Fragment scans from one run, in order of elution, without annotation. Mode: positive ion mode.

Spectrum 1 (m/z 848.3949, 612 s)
263.234 <3.3> | 547.470 <22.2> | 548.473 <59.7> | 549.480 <84.9> | 550.489 <100.0> | 551.492 <90.6> | 552.503 <4.8> | 553.508 <4.1> | 573.483 <23.5> | 574.489 <79.3> | 575.494 <99.2> | 576.505 <76.8> | 577.508 <78.4> | 578.519 <4.3> | 579.524 <4.6> | 601.515 <10.8> | 602.520 <39.8> | 603.523 <47.3> | 604.535 <5.5> | 605.540 <5.8> | 813.724 <6.4> | 830.729 <4.3> | 831.730 <38.4> | 846.053 <5.5>

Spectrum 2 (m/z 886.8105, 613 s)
538.498 <16.6> | 539.485 <11.4> | 565.510 <17.3> | 581.831 <94.5> | 582.838 <100.0> | 586.495 <25.3> | 587.498 <38.2> | 588.497 <44.5> | 589.506 <50.3> | 590.522 <17.9> | 591.524 <32.5> | 598.486 <23.4> | 599.478 <15.7> | 599.503 <18.9> | 600.507 <22.7> | 601.506 <41.2> | 603.521 <22.6> | 612.490 <15.3> | 613.489 <22.6> | 613.506 <11.5> | 613.883 <55.5> | 614.534 <12.7> | 614.891 <40.1> | 614.916 <10.8> | 615.539 <17.2> | 626.529 <11.1> | 869.741 <71.4> | 869.803 <11.2>

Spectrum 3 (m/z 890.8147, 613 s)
88.113 <15.3> | 549.492 <0.5> | 577.516 <2.0> | 577.532 <0.6> | 578.507 <0.9> | 579.529 <8.6> | 603.528 <1.6> | 617.503 <1.0> | 830.741 <0.6> | 873.742 <4.4> | 890.809 <100.0>

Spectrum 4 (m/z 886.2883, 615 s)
538.499 <2.2> | 563.508 <3.7> | 564.501 <4.0> | 564.526 <2.0> | 565.502 <5.0> | 576.488 <1.9> | 580.825 <5.0> | 581.833 <50.8> | 582.837 <3.2> | 597.476 <3.2> | 599.502 <2.4> | 612.493 <2.7> | 612.891 <1.9> | 613.893 <28.6> | 614.904 <3.5> | 625.514 <1.9> | 626.520 <4.4> | 869.758 <1.9> | 877.724 <18.8> | 886.293 <100.0>

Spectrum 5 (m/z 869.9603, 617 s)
88.112 <25.8> | 535.495 <42.3> | 549.491 <100.0> | 551.506 <85.9> | 866.936 <71.8>

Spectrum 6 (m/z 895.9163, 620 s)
88.112 <100.0> | 89.116 <32.1> | 116.145 <17.7> | 325.091 <4.5> | 551.486 <3.7> | 551.505 <10.2> | 575.507 <5.7> | 578.503 <7.5> | 591.807 <13.5> | 592.827 <8.0> | 595.848 <4.1> | 608.853 <4.6> | 609.861 <5.5> | 827.671 <3.8> | 827.714 <7.7> | 829.714 <17.6> | 835.658 <10.8> | 860.731 <6.0>

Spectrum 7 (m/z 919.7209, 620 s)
88.113 <100.0> | 89.116 <8.2> | 523.465 <12.3> | 524.490 <4.6> | 549.488 <14.4> | 550.492 <14.7> | 577.516 <13.6> | 578.519 <10.4> | 853.727 <4.5> | 916.892 <5.2> | 916.956 <4.4>

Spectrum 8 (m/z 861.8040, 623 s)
339.290 <7.9> | 538.487 <5.5> | 547.464 <5.6> | 548.471 <12.1> | 559.476 <5.5> | 561.486 <39.7> | 562.486 <70.6> | 563.499 <47.5> | 564.503 <100.0> | 565.515 <15.2> | 566.522 <27.0> | 573.490 <15.7> | 574.492 <27.0> | 575.497 <30.2> | 576.501 <56.4> | 577.514 <11.2> | 578.524 <13.2> | 587.500 <38.8> | 588.507 <77.4> | 589.513 <8.9> | 590.519 <24.7> | 601.516 <17.3> | 602.517 <53.7> | 603.534 <25.1> | 604.539 <39.3> | 616.545 <10.4> | 826.716 <7.5> | 844.742 <44.1>

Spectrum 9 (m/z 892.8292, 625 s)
88.113 <15.0> | 549.482 <0.7> | 550.467 <1.0> | 552.490 <0.7> | 552.515 <1.0> | 575.378 <1.0> | 575.490 <0.8> | 576.494 <0.5> | 601.536 <2.1> | 621.492 <2.9> | 635.494 <1.6> | 815.641 <1.2> | 827.630 <0.9> | 827.670 <3.3> | 857.675 <3.1> | 857.705 <1.5> | 857.747 <4.0> | 875.675 <0.6> | 875.730 <1.5> | 875.760 <1.2> | 892.824 <100.0>

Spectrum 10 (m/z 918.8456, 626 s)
88.113 <22.4> | 612.881 <8.0> | 613.887 <100.0> | 614.891 <81.0> | 615.890 <5.4> | 918.843 <83.1>

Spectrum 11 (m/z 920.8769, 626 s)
88.113 <47.2> | 89.117 <9.3> | 102.129 <5.4> | 613.892 <32.8> | 614.891 <73.6> | 615.894 <100.0> | 616.899 <54.7> | 642.508 <3.0>

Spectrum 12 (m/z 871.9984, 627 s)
537.464 <36.7> | 537.486 <100.0> | 551.487 <33.8> | 551.513 <13.5> | 854.710 <58.8>

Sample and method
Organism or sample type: Homo sapiens
Study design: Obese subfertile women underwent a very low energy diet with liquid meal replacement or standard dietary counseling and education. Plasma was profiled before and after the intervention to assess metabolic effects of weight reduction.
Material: plasma
Dataset: Metabolomics Workbench ST000708 - GNPS - Metabolic effects of weight reduction of very low energy diet vs dietary counseling
